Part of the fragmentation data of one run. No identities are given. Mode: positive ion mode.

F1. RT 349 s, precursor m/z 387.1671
120.925	19
122.020	10
135.080	15
136.923	100
138.922	24
154.936	55
170.967	11
172.945	29
179.956	10
181.160	11
190.955	25
198.000	10
234.891	12
273.867	10
274.892	12
294.924	10
308.863	10
323.130	16
324.119	14
327.886	16
328.878	10
341.136	30

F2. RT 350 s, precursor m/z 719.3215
119.087	28
120.084	30
283.284	49
289.081	30
310.133	25
418.039	26
430.026	32
437.197	100
438.206	30
451.181	33
454.160	26
458.825	28
466.135	31
503.079	36
510.957	36
532.604	29
551.130	35
585.249	75
586.248	48
603.262	26
642.961	25
719.323	73

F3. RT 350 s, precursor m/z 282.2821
107.085	36
110.100	34
133.055	46
149.985	35
152.956	35
163.919	43
164.149	42
164.945	35
165.931	34
170.965	39
171.955	37
173.082	42
193.074	34
194.880	38
210.883	38
215.025	42
219.080	35
221.929	39
230.933	46
238.931	33
252.271	75
266.287	100

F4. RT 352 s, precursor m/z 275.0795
107.086	89
110.981	30
119.088	35
124.995	54
128.988	30
135.081	100
156.043	53
169.051	77
169.138	30
170.963	48
173.012	33
176.058	32
180.945	35
185.012	44
185.908	36
191.037	44
194.915	39
203.916	32
232.929	44
234.950	44
263.058	38
263.083	41

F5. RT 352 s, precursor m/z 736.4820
115.084	13
184.077	38
186.174	10
299.205	13
322.286	12
338.913	19
377.220	13
386.174	12
435.088	13
437.197	100
438.200	45
513.817	11
516.858	11
545.026	11
551.172	12
554.831	15
555.816	37
559.044	10
572.060	15
650.750	12
669.109	12
734.446	11

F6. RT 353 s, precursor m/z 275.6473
98.976	54
99.986	68
104.111	44
107.087	62
114.034	47
119.082	40
129.035	40
132.033	40
134.944	69
135.079	100
149.014	39
155.002	44
169.050	75
177.092	38
190.055	40
198.957	80
218.923	43
236.971	44
239.948	49
250.940	68
269.929	43
270.947	43

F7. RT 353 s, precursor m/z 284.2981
93.067	62
118.916	61
136.928	59
139.967	51
151.919	61
152.966	54
162.009	51
177.092	53
195.913	67
200.886	50
203.919	66
206.888	50
224.936	87
225.898	61
235.935	51
242.923	53
243.907	60
246.044	48
252.267	52
260.925	55
269.920	100
269.941	62

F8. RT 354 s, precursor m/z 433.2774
119.087	26
120.088	25
136.926	28
153.032	24
162.021	25
166.039	100
169.058	30
185.013	26
201.056	26
219.982	28
233.925	26
241.192	26
259.885	24
270.230	26
274.878	31
284.246	48
294.285	29
294.907	30
313.246	25
367.107	26
375.872	28
394.803	28

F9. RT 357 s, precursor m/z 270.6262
98.972	31
105.031	35
107.086	51
114.969	36
128.991	31
131.004	38
135.081	87
136.088	72
136.933	100
136.990	32
151.035	36
156.051	47
170.050	38
171.059	31
178.055	74
180.063	45
192.954	32
199.903	33
224.926	39
231.051	33
235.935	33
242.932	68

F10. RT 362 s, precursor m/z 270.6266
101.950	40
107.088	44
110.975	40
115.078	44
117.993	54
119.085	42
124.040	50
136.047	40
136.086	45
136.931	98
142.016	46
154.945	100
156.882	40
177.095	42
190.956	41
192.958	90
210.972	97
212.990	46
228.985	45
238.919	50
241.108	42
247.128	48

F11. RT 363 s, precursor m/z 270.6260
110.977	57
116.986	56
119.087	56
135.082	77
140.984	100
147.041	53
154.943	90
158.194	63
160.934	74
185.916	58
191.025	49
204.955	72
208.897	56
210.961	51
214.949	49
224.894	53
230.924	60
231.933	51
234.135	67
254.281	50
258.904	56
260.919	56

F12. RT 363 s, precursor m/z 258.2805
107.085	23
110.976	41
118.918	21
143.057	33
146.048	21
157.027	22
158.928	21
165.050	24
194.909	33
196.909	22
198.917	26
200.930	56
212.955	28
215.913	27
218.939	70
221.938	25
229.924	24
234.940	91
236.951	100
252.957	40
254.965	30
256.304	35

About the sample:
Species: Homo sapiens
MS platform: maXis
Method: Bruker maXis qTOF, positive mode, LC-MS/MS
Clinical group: cystic fibrosis
Material: sputum
Extract: ethyl acetate then methanol
Study: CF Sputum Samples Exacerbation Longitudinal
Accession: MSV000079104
